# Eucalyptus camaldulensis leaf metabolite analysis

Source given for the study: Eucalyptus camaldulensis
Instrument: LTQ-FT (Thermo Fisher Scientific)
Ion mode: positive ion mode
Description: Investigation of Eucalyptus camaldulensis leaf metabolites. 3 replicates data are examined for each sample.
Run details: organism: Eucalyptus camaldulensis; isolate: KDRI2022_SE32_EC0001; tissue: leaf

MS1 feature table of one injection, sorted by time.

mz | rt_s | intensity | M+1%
484.191 | 1538 | 1.4e4 | -
597.276 | 1538 | 1.3e4 | -
716.286 | 1538 | 1.3e4 | -
716.305 | 1538 | 1.2e4 | 100
359.751 | 1538 | 1.2e4 | -
475.705 | 1538 | 1.1e4 | -
951.419 | 1540 | 3.3e4 | -
893.368 | 1540 | 2.8e4 | -
241.130 | 1540 | 2.3e4 | -
232.617 | 1540 | 1.9e4 | -
946.464 | 1540 | 1.8e4 | -
1042.529 | 1540 | 1.8e4 | 74
1013.412 | 1540 | 1.8e4 | -
723.248 | 1540 | 1.7e4 | -
241.126 | 1540 | 1.6e4 | -
587.293 | 1540 | 1.3e4 | -
269.807 | 1540 | 1.2e4 | -
269.797 | 1540 | 1.1e4 | -
661.255 | 1542 | 6.7e4 | 73
841.265 | 1542 | 6.6e4 | 39
471.184 | 1542 | 3.7e4 | -
549.186 | 1542 | 3.5e4 | -
429.141 | 1542 | 3.3e4 | -
836.339 | 1542 | 3.1e4 | -
731.180 | 1542 | 3.1e4 | -
836.310 | 1542 | 3.0e4 | -
555.203 | 1542 | 2.5e4 | -
372.120 | 1542 | 2.4e4 | -
499.193 | 1542 | 2.3e4 | -
232.613 | 1542 | 2.2e4 | -
811.921 | 1542 | 2.0e4 | -
355.094 | 1542 | 1.8e4 | -
377.075 | 1542 | 1.8e4 | -
293.114 | 1542 | 1.7e4 | -
420.643 | 1542 | 1.7e4 | -
271.188 | 1542 | 1.6e4 | -
843.455 | 1542 | 1.5e4 | -
661.226 | 1542 | 1.2e4 | -
293.622 | 1542 | 1.1e4 | -
271.188 | 1549 | 1.8e4 | -
